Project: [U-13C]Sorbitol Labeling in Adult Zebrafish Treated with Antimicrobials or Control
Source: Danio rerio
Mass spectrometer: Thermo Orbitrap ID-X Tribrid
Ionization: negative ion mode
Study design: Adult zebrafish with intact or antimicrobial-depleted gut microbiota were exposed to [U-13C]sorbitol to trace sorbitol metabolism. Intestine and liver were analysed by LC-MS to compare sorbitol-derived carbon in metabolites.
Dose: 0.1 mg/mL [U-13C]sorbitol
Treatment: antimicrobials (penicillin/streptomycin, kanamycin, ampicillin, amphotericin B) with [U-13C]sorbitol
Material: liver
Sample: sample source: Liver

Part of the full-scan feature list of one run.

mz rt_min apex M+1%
124.991 8.62 2.9e3 -
145.051 8.63 3.3e3 -
88.040 8.64 1.8e4 -
102.056 8.64 8.0e3 -
271.004 8.65 1.8e4 -
125.007 8.65 7.2e3 -
128.010 8.65 3.4e3 -
174.957 8.66 3.2e4 -
98.972 8.66 2.9e3 -
96.976 8.69 3.9e3 -
122.976 8.69 3.3e3 -
195.051 8.70 3.3e4 -
99.020 8.70 5.9e3 -
98.972 8.70 5.6e3 -
327.087 8.71 5.9e3 19
136.863 8.71 2.9e3 -
208.985 8.72 8.2e3 -
88.004 8.72 5.3e3 -
99.020 8.73 4.1e3 -
156.998 8.73 4.0e3 -
106.042 8.73 3.5e3 -
181.966 8.73 3.1e3 -
127.051 8.75 8.9e3 -
256.236 8.75 3.7e3 -
112.052 8.77 7.3e3 -
243.011 8.78 5.7e3 -
292.058 8.78 3.9e3 -
127.051 8.79 4.3e4 -
109.041 8.79 5.8e3 -
128.035 8.80 1.9e4 -
347.103 8.80 9.2e3 16
179.046 8.80 3.7e3 -
121.031 8.81 4.2e3 -
136.863 8.81 4.0e3 -
134.866 8.82 6.5e3 -
154.062 8.83 8.6e4 -
127.051 8.83 5.4e4 2
132.868 8.83 1.4e4 -
227.065 8.83 7.5e3 13
313.113 8.83 5.2e3 -
87.045 8.83 3.1e3 -
230.041 8.83 3.1e3 -
230.039 8.84 5.0e3 -
208.057 8.84 4.5e3 -
116.929 8.85 2.9e3 -
165.040 8.86 4.3e3 -
146.059 8.86 4.2e3 -
404.105 8.87 9.0e3 -
377.086 8.87 4.5e3 -
239.115 8.88 3.6e4 10
87.009 8.88 1.0e4 -
134.865 8.88 4.9e3 -
151.043 8.88 3.7e3 -
156.028 8.88 3.4e3 -
136.863 8.88 3.1e3 -
156.001 8.91 4.0e3 -
311.109 8.92 1.4e4 13
155.065 8.92 3.3e3 -
121.029 8.93 7.1e3 8
131.035 8.94 1.2e4 -
110.025 8.95 3.4e3 -
171.066 8.95 3.2e3 -
154.062 8.96 7.2e4 -
142.020 8.96 2.2e4 -
146.046 8.96 9.7e3 -
156.991 8.97 2.9e4 -
134.894 8.97 6.1e3 -
124.040 8.97 4.3e3 -
82.041 8.98 6.1e3 -
320.092 8.99 1.8e4 11
390.102 8.99 3.4e3 23
121.031 9.00 3.3e3 17
112.999 9.02 9.2e3 -
239.077 9.04 3.9e3 -
127.897 9.05 1.5e4 -
114.936 9.06 7.0e4 1
109.041 9.06 3.8e3 -
120.038 9.08 1.8e4 -
325.089 9.08 3.6e3 -
111.020 9.08 3.2e3 -
131.048 9.08 3.0e3 -
114.936 9.09 7.8e4 1
200.050 9.09 9.0e3 12
98.972 9.09 3.3e3 -
106.041 9.10 6.6e3 -
95.025 9.10 4.4e3 -
99.008 9.10 3.0e3 -
119.947 9.10 2.9e3 -
114.020 9.11 8.3e3 -
201.027 9.11 3.5e3 -
214.048 9.12 3.5e3 -
175.028 9.13 1.1e4 -
213.049 9.13 2.9e3 -
116.934 9.14 2.3e4 -
238.020 9.14 1.7e4 9
114.020 9.14 4.6e3 -
115.004 9.15 1.3e4 4
128.010 9.15 4.1e3 -
87.009 9.16 1.6e4 -
147.946 9.17 1.2e4 -
